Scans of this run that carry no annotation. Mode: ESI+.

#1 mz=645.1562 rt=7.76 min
84.0480  56
104.1077  56
155.0852  56
179.0495  56
184.0789  111
209.0098  111
211.2099  56
222.0373  56
231.0544  84
372.0458  84
387.0628  907
441.0747  292
514.5388  84
516.1148  1000
570.1327  260
582.1211  111
627.1482  460
645.1616  828

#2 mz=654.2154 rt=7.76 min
171.0839  128
177.0373  31
184.0732  21
355.0952  56
381.1027  43
421.0942  101
459.1152  27
484.1305  49
487.1160  41
508.1574  27
525.1641  253
534.1555  37
550.1435  78
562.1508  121
619.1600  56
636.1868  70
637.1868  153
654.2137  1000

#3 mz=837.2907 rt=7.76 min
64.9101  57
70.0665  115
72.0806  115
99.8826  57
104.1092  86
125.0014  57
130.0640  57
136.0799  86
184.0751  1000
318.0916  57
339.2254  57
355.0820  57
525.1705  115
550.1335  86
637.1833  115
654.2137  412
820.2523  86
837.2932  635

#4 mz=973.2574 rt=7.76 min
70.0665  101
160.9252  101
173.0879  101
179.8703  101
184.0809  469
254.1255  101
344.1925  101
353.1910  101
367.1394  101
429.2253  101
514.0671  101
550.2259  101
592.8476  101
609.1435  101
649.1372  151
666.1623  586
837.3054  151
956.2409  1000

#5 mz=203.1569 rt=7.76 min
46.0681  81
70.0665  1000
71.0617  356
72.0842  34
86.0973  72
88.0895  137
104.1120  20
115.0918  27
116.0754  152
118.9226  63
124.9999  20
126.1085  20
148.9652  27
158.1348  88
162.9514  114
184.0809  20

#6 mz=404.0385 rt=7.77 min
64.0941  67
70.0665  169
71.0617  67
86.0986  67
97.0310  169
104.1149  34
105.1110  34
106.0482  34
112.0545  1000
116.0769  34
118.0231  34
130.0496  34
146.9907  67
184.0828  135
206.0620  101
238.8870  67
247.9355  67
369.2293  67

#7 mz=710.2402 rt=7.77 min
112.0530  400
179.0551  200
179.9155  200
184.0809  800
185.0814  200
189.0409  200
196.1260  200
199.7800  200
205.0545  200
206.0620  400
367.1475  400
371.1708  400
389.1255  800
424.2927  400
475.0269  400
581.1958  1000
671.0026  400
692.2093  400

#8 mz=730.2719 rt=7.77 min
70.0653  108
72.0496  108
169.1008  161
184.0770  161
367.1555  215
369.6939  108
389.1338  108
405.8774  108
411.2690  108
542.0415  108
561.3547  108
572.1949  108
578.9111  108
583.1795  108
595.8661  108
603.2784  108
710.2359  161
730.2667  1000

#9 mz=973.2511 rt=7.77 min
70.0653  101
147.0844  67
184.0789  192
226.1228  67
273.7763  67
287.2412  67
304.7888  67
316.1696  67
348.0857  67
367.1555  101
372.2031  67
533.7886  67
591.1174  67
609.1608  67
666.1623  221
938.2046  134
956.2192  1000
973.2385  643

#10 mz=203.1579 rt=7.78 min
46.0664  143
70.0667  1000
71.0619  322
72.0832  33
86.0989  33
88.0885  99
115.0907  30
116.0743  148
118.9229  26
158.1317  81
162.9501  42

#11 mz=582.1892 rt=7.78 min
45.0684  132
46.0645  132
70.0679  448
88.0885  132
157.0661  132
184.0814  1000
209.0653  330
211.0247  132
231.0529  198
250.1007  330
340.0759  198
355.0936  788
409.1014  264
436.1021  264
453.1407  491
484.1413  330
547.1660  198
565.1487  330

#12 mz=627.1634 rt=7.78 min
104.1066  241
153.0708  241
177.0397  241
184.0852  483
191.0544  483
211.0247  664
223.0842  483
231.0572  362
307.0660  483
340.0656  362
369.1062  655
454.1225  483
498.1596  483
529.1216  483
538.1500  362
552.1214  362
582.1839  362
627.1677  1000

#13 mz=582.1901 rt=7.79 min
179.0500  179
184.0833  485
209.0612  179
226.8658  179
229.7879  179
231.0529  179
258.0620  238
308.1012  238
340.0785  179
355.0857  1000
409.0985  298
436.1167  238
453.1287  604
484.1320  485
490.1371  238
547.1594  238
564.1870  332
565.1555  515

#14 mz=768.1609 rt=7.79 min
70.0655  1000
72.0820  464
86.0976  278
101.0691  185
105.9545  185
130.0692  185
133.0675  278
136.0770  185
156.0849  185
173.0589  371
184.0814  464
261.1347  854
428.0511  371
572.2068  371
628.0444  278
646.0849  371
671.3323  278
768.1565  636

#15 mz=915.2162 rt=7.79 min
308.1086  218
583.0795  61
712.1232  1000
915.2252  49

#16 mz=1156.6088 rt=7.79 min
109.0215  53
184.0814  105
204.0883  53
267.0177  53
276.0724  53
280.1692  53
308.1086  79
367.1513  53
368.1645  53
369.1197  53
399.0838  53
420.1270  53
469.2081  53
490.7720  53
583.4766  53
712.1270  298
854.0354  79
1156.5959  1000

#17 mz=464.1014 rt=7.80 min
136.0637  22
162.0864  22
192.0579  22
206.0765  22
234.0703  36
252.0846  1000
464.0982  22

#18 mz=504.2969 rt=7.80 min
58.9789  92
87.0547  92
98.0625  92
115.0649  92
126.0582  185
127.0447  92
137.8367  92
143.8169  92
145.0567  92
145.8261  92
154.8021  92
184.0812  185
213.1325  277
252.0802  1000
310.1888  369
388.2451  185
407.2582  185
504.3039  461

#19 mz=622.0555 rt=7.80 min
70.0655  152
136.0654  379
147.9757  76
159.0838  76
160.9736  76
176.8433  76
184.0831  76
189.9408  76
205.0911  76
232.0942  76
234.8040  76
410.0423  152
428.0593  152
507.7657  152
508.0159  1000
543.2800  152
569.0873  152
604.0289  227

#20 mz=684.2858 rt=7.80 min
85.0341  167
97.0242  111
104.1079  111
145.0516  279
155.0925  56
163.0594  480
181.0487  56
221.0880  167
253.0786  111
289.1003  279
325.1289  1000
355.0906  111
367.1670  111
429.1096  279
508.0159  111
555.1763  167
623.9858  111
640.1964  167

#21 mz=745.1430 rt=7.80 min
136.0670  188
137.0705  51
232.0899  94
233.0951  51
330.0738  21
410.0338  61
428.0593  21
429.0660  31
490.0121  51
491.0237  31
507.0660  31
508.0190  368
509.0300  256
525.0909  51
604.0427  501
605.0482  1000
622.0601  167
623.0699  220

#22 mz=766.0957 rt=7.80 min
70.0655  96
184.0831  96
232.0835  144
330.0687  144
394.9530  144
423.7408  96
432.0287  96
490.9863  240
493.9335  96
508.0285  144
509.0237  144
528.0385  96
530.0006  416
583.3096  96
604.0427  192
605.0586  330
626.0272  1000
644.0389  380

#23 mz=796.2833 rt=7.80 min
184.0793  1000

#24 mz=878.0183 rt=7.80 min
72.0867  163
86.1014  163
184.0812  1000
245.1379  163
373.2185  163
517.3010  163
520.2715  245
573.8445  163
574.3395  163
591.3338  163
633.3907  245
634.3745  163
717.9172  833
746.4481  408
747.4544  245
767.0615  245
767.4547  245
803.4758  245

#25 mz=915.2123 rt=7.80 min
179.0630  25
184.0850  25
308.1033  215
583.0754  38
632.1605  25
709.9227  25
712.1224  1000
717.9360  25
746.4711  25
763.4343  25
818.4637  25
838.4705  25
878.0089  25
878.2629  25
901.1251  25
915.2241  71

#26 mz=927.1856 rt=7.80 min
184.0831  1000
185.0282  39
200.8226  39
227.2107  39
229.2872  39
234.1111  39
252.7254  39
267.2333  39
308.1082  78
464.1133  78
583.0585  78
651.1272  78
712.1187  380
787.1235  118
800.4392  78
805.1339  268
853.9605  78
927.1802  227

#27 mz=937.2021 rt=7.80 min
184.0755  288
207.9428  144
221.9330  144
225.1352  144
226.9333  144
257.8902  144
330.0789  144
331.1087  144
343.6927  144
367.1428  144
370.8169  288
605.0690  288
613.1714  575
616.0841  288
734.0975  1000
796.2539  288
927.1759  288
937.1993  719

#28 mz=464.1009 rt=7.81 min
206.0745  21
252.0846  1000

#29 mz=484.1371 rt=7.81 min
97.0325  47
130.0578  94
131.0470  94
145.0617  47
177.0377  314
179.0536  70
181.7926  47
199.0778  94
206.0725  70
209.0102  165
211.0305  117
231.0505  256
235.0302  359
252.0802  1000
257.0851  70
355.0906  928
409.1009  174
464.1012  70

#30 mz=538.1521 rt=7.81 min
149.0650  86
155.0837  259
179.0498  172
184.0793  172
199.0778  259
209.0122  172
211.0305  259
231.0526  1000
261.7684  172
265.0392  345
281.0564  172
282.0539  259
283.0697  172
308.0984  172
311.1400  172
355.0826  259
409.1038  682
417.0528  172

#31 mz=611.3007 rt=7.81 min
155.1275  35
167.8880  35
184.0793  1000
211.0305  35
214.1081  35
221.0985  70
221.2657  35
231.0505  176
241.0689  35
243.0455  35
246.8859  35
281.0611  70
305.0496  70
355.0800  105
356.0817  105
409.0952  70
421.0950  70
538.1559  70

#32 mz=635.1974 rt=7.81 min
184.0831  31
278.0909  73
296.1053  31
362.0656  134
377.0729  190
449.0837  39
488.1069  31
506.1234  1000
560.1245  45
617.1555  173
618.1475  39

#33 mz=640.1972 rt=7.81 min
85.0302  58
127.0416  58
136.0621  58
145.0550  88
163.0684  58
355.0879  117
362.0602  88
428.0564  254
484.1376  117
494.1365  88
506.1171  297
511.1471  88
524.0835  88
542.0851  88
613.2027  117
617.1415  117
623.1717  117
635.1782  1000

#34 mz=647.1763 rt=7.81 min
76.0242  20
86.0975  41
87.8841  20
148.0647  20
156.0987  20
181.2000  20
184.0793  1000
199.8380  20
210.9938  20
211.1919  20
231.0526  20
234.1756  20
238.1299  20
259.9185  20
266.1133  20
428.0448  41
524.0770  41
635.1251  41

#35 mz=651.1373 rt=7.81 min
86.0975  172
122.8568  86
146.8360  86
184.0812  343
191.9722  86
192.2469  86
312.0629  258
344.0237  429
346.0390  258
378.0368  343
391.2109  172
516.2435  172
522.0939  1000
558.0875  258
576.1090  172
588.3643  172
588.7018  172
633.1255  427

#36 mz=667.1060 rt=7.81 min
132.1239  44
163.0702  44
184.0869  44
231.0569  66
274.1118  44
288.0808  88
306.0936  44
317.0204  44
318.9701  44
360.0174  66
362.0255  88
394.0095  66
435.0339  127
538.0516  122
592.0722  144
649.0883  138
651.1308  228
667.1033  1000

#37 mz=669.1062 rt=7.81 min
129.1092  34
184.0812  69
200.2256  34
206.0644  34
260.9914  69
288.9975  52
320.9611  69
330.0355  52
364.0177  86
377.9794  52
395.9982  339
437.0118  69
538.0450  52
540.0582  69
594.0676  119
651.1129  86
667.1143  52
669.1049  1000

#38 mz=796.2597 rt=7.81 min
184.0793  1000
796.2657  20

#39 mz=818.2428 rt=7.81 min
71.0512  17
80.9414  17
86.0988  34
104.1079  34
136.0752  17
146.9841  34
161.9969  17
184.0774  717
206.0644  317
377.0838  34
413.2216  34
585.8411  34
606.3557  34
635.1640  85
689.2040  34
796.2697  34
800.2245  34
818.2466  1000

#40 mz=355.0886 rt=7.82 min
62.9038  200
71.9734  200
84.0469  200
130.0579  400
131.0503  1000
131.9996  200
137.1446  200
143.9518  200
160.0034  200
177.0434  600
179.0517  200
220.0633  200
235.0346  400
245.1358  200
247.2748  200
248.7378  200
299.8438  200
302.8250  200

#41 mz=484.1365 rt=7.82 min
107.9952  61
130.0547  216
131.0454  84
145.0669  61
177.0378  756
179.0536  146
199.0759  93
209.0103  225
211.0286  185
231.0549  709
235.0260  405
256.1036  46
257.0897  46
298.0797  46
355.0881  1000
409.1011  194
421.0951  61
484.1347  109

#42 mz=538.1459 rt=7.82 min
130.0563  67
155.0838  67
177.0378  134
179.0555  67
199.0799  167
211.0245  100
231.0485  1000
233.0652  67
235.0389  67
265.0347  100
281.0612  67
282.0587  67
288.0833  67
308.1108  67
343.0314  67
355.0828  167
409.0982  307
538.1430  484

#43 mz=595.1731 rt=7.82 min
42.0351  78
81.8951  78
97.9957  78
156.0198  78
177.0396  155
181.0658  310
182.0770  78
190.0339  78
199.0720  78
231.0463  232
247.0252  155
288.0761  387
313.3727  155
322.0574  232
391.0944  155
466.1230  232
538.1398  310
595.1747  1000

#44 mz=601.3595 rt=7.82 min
70.0667  57
155.1240  29
195.1279  57
213.1366  86
227.1070  57
229.1277  57
288.0761  57
310.1840  231
356.1641  86
407.2385  1000
455.2399  57
478.7476  57
487.7532  414
504.3073  186
584.2809  57
595.1918  57
599.4888  57
601.3655  839

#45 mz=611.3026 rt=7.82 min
147.0643  56
173.0920  56
177.0396  225
184.0775  1000
231.0527  56
243.0565  113
355.0828  169
356.0872  169
391.2139  113
401.0033  113
407.2640  113
421.1067  113
487.7470  169
504.2946  113
550.1579  113
570.4394  113
595.6136  113
601.3690  169

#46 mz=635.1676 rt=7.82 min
233.0115  5
278.0817  8
279.0692  5
296.0982  7
362.0577  35
377.0675  23
449.0928  8
488.1195  11
506.1267  220
560.1213  5
617.1627  34
618.1407  9
635.1713  1000

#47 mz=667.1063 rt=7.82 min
184.0775  52
231.0485  70
284.0401  35
288.0809  70
328.0319  35
360.0069  70
362.0283  52
365.0025  35
377.0648  52
394.0069  70
435.0253  70
506.1204  283
538.0615  87
592.0656  52
617.1662  52
635.1784  1000
649.0814  126
667.1108  615

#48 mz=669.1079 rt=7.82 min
145.0618  23
149.0393  23
184.0813  23
231.0506  35
266.9509  46
288.9881  35
320.9688  76
330.0407  35
362.0149  35
364.0178  182
396.0040  174
411.0106  46
437.0267  46
540.0617  108
594.0712  76
651.0988  65
667.1181  58
669.1051  1000

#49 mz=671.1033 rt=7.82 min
231.0506  44
268.9454  66
274.1188  66
288.0785  44
306.0888  66
322.9533  88
364.0151  111
366.0316  88
397.9893  153
439.0179  88
542.0493  123
542.1638  111
596.0733  133
596.1763  66
653.0869  88
669.1051  215
669.3669  66
671.0988  1000

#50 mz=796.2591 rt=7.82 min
184.0794  1000
796.2502  23

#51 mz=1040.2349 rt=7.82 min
147.0762  47
178.0508  23
181.8476  23
184.0813  1000
185.8703  23
196.0635  23
228.0632  23
230.8690  23
239.7854  23
259.9005  23
317.2933  23
326.2196  23
350.9872  23
484.1409  47
613.1821  725
635.1572  47
796.2343  70
1040.2434  195

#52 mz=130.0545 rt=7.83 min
40.9182  250
41.0406  250
43.0313  250
47.0377  214
47.9480  214
49.0412  214
53.9327  214
54.9187  214
56.0513  250
57.0723  500
57.9965  214
59.0696  214
59.9173  214
64.0807  214
70.0690  750
77.0410  250
84.0495  1000
124.8588  250

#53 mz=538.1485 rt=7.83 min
119.0654  50
147.0745  50
149.0462  50
152.1523  50
155.0855  100
173.8602  50
199.0799  149
231.0527  1000
265.0439  199
281.0659  100
282.0587  100
283.0557  100
322.0700  100
360.0229  100
409.1039  335
417.0501  149
451.7144  100
538.1495  518

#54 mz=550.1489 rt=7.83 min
104.1094  214
130.0531  107
136.0425  214
177.0396  1000
184.0813  107
211.0878  107
215.0387  107
231.0527  606
235.0303  107
242.0847  107
243.0521  214
245.0676  214
271.0167  107
346.0600  214
367.1591  394
421.0980  482
475.1137  481
550.1447  214

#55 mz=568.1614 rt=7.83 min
76.0524  65
97.0270  65
136.0425  129
149.0393  65
177.0415  946
184.0870  129
185.0454  129
231.0463  259
243.0543  194
245.0698  323
252.0803  194
306.0913  259
336.0782  129
346.0626  129
421.1067  1000
422.1022  129
475.1137  323
550.1480  461

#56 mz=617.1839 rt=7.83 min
177.0396  56
209.0123  30
211.0286  24
231.0506  153
235.0324  43
288.0785  31
355.0907  1000
357.0876  29
358.0869  29
359.0742  47
409.1039  180
466.1199  35
484.1347  691
488.1350  35
538.1495  207
595.1713  224
613.1821  488
617.1767  32

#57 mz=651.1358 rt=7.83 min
312.0853  15
344.0316  23
346.0391  15
355.0881  23
357.1036  15
359.0849  15
378.0315  23
413.0960  15
487.1326  15
488.1381  15
522.0812  86
558.0710  15
576.0991  30
599.1860  15
617.2046  15
633.1187  55
649.1315  15
651.1346  1000

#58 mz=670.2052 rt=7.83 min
226.1212  194
242.7958  194
256.0969  292
320.9662  194
344.0264  194
355.0881  292
363.1174  194
365.0240  194
387.0222  194
397.0030  389
412.0199  292
466.1048  292
522.0715  292
541.1597  899
595.1849  292
633.1152  292
651.1310  1000
652.1893  486

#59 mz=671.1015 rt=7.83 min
120.0735  40
231.0506  40
268.9454  40
294.9627  40
308.1034  40
322.9685  61
364.0098  40
366.0128  61
397.9893  204
413.0018  40
439.0385  40
541.1629  61
542.0526  101
542.1638  61
595.1575  40
596.0767  175
653.1049  61
671.1024  1000

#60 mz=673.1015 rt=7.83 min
155.0505  91
178.9728  91
183.9021  91
199.0700  91
228.1884  91
258.2447  91
265.2407  91
275.0014  91
287.7495  91
288.0785  183
290.9816  91
307.0953  91
397.9949  183
414.9891  183
544.0667  183
598.0685  183
671.1060  366
673.0953  1000

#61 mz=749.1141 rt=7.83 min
633.1081  37
651.1310  1000
673.0844  55
743.3530  37

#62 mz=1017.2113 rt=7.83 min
186.0716  61
195.7763  61
216.9534  61
266.1616  61
313.9302  61
319.8921  61
325.3875  61
344.9942  61
355.1013  61
366.1687  61
379.4537  61
388.8297  61
411.1674  61
484.1285  123
540.2479  123
613.1821  1000
614.1847  246
651.1418  307

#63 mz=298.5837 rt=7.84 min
77.9105  1000
84.0443  1000
93.1109  1000
109.9934  1000
130.0386  1000
153.0671  1000
155.0592  1000
156.9075  1000
157.1152  1000
183.0245  1000
187.0082  1000
202.1392  1000
211.0673  1000
217.7448  1000
226.1781  1000
231.9721  1000
232.2012  1000
254.1147  1000

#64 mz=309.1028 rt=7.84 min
58.9972  130
76.0242  904
77.0274  326
78.0235  130
84.0456  1000
85.0522  326
86.9931  130
101.0718  130
102.0561  130
130.0546  484
131.0566  260
143.0410  195
145.0143  195
162.0327  260
163.0343  195
179.0347  195
231.0526  195
233.0479  260

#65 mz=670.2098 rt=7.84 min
76.0242  269
155.0610  135
163.0360  135
177.0452  135
179.0423  135
184.0736  135
195.9689  135
316.1252  269
330.0380  269
364.0311  539
395.9926  404
397.0085  404
437.0177  269
466.1288  539
541.1627  1000
577.3375  269
595.1813  269
652.1029  539

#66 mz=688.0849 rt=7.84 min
47.0126  47
61.0495  47
120.0781  47
125.1573  47
125.8563  47
126.0535  141
150.0584  188
168.0683  141
204.0961  94
206.0281  141
248.0422  188
266.0491  188
284.0660  1000
433.0956  94
484.1654  94
529.9876  94
541.0679  94
670.1194  141

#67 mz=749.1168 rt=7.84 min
70.0666  32
184.0831  22
284.0589  32
320.2565  22
522.0809  32
585.8648  22
633.1255  22
649.1204  22
651.1307  1000
667.1432  22

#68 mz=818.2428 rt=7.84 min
70.0678  27
104.1108  36
146.1046  18
146.9892  18
170.9942  18
184.0812  213
206.0624  305
207.0662  18
251.2330  18
327.7213  18
515.3306  18
591.3611  18
619.3185  18
635.1639  77
651.1235  36
689.2077  27
800.2205  27
818.2426  1000

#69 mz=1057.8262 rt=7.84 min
86.0988  77
441.1818  57
459.1883  57
564.7906  57
631.3445  57
635.1746  57
671.3533  57
706.3698  57
755.9157  57
818.2506  141
928.5115  57
930.5038  57
1053.9996  57
1054.2095  96
1054.4240  96
1054.8256  57
1055.4373  77
1057.8174  1000

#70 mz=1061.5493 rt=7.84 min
184.0793  93
240.8900  93
380.8538  93
483.9304  93
613.1713  93
635.1710  377
638.0504  93
639.3218  93
794.7832  93
801.3221  93
1007.5287  93
1055.5605  185
1057.5706  185
1057.6757  231
1057.8129  231
1058.0779  139
1058.2059  185
1061.5505  1000

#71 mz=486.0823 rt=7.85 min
70.8913  250
76.9817  250
121.0270  250
130.0562  500
133.9654  250
136.0670  750
139.0023  250
150.0240  250
177.0377  500
179.0385  500
184.0774  250
232.0577  500
233.0522  500
235.0022  500
274.0629  1000
357.0928  500
368.1209  500
486.0784  500

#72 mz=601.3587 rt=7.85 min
70.0654  216
94.8548  42
126.0598  42
158.0308  21
167.1186  21
172.1447  21
183.8086  21
184.0717  21
195.1180  105
199.1135  21
213.1324  166
292.1814  42
310.1962  105
389.2398  42
407.2496  928
487.7592  42
504.2944  156
601.3515  1000

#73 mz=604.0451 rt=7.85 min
97.0076  160
118.8661  160
126.0551  160
129.1060  321
136.0686  160
150.9671  160
183.9077  160
184.0945  160
193.0232  160
194.0887  160
213.1324  160
215.1582  160
219.8006  160
235.0151  160
243.9709  160
255.7933  160
407.2411  1000
601.3687  481

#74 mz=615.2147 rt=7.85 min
130.0514  40
177.0395  39
199.0778  44
213.0237  48
231.0548  127
233.0522  55
237.0252  52
355.0826  146
356.0870  136
357.0875  1000
411.0959  221
423.0930  46
468.1244  61
484.1376  65
485.1493  59
486.1372  635
540.1497  285
597.1715  200

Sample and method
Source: Homo sapiens
Instrument: ABI Sciex 6600 TripleTOF
Genotype: wild type
Strain: MCF-7
Material: breast cancer cells
This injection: chromatography: Reversed phase; ACQUITY UPLC BEH Amide (100 x 2.1mm,1.7um)
Study: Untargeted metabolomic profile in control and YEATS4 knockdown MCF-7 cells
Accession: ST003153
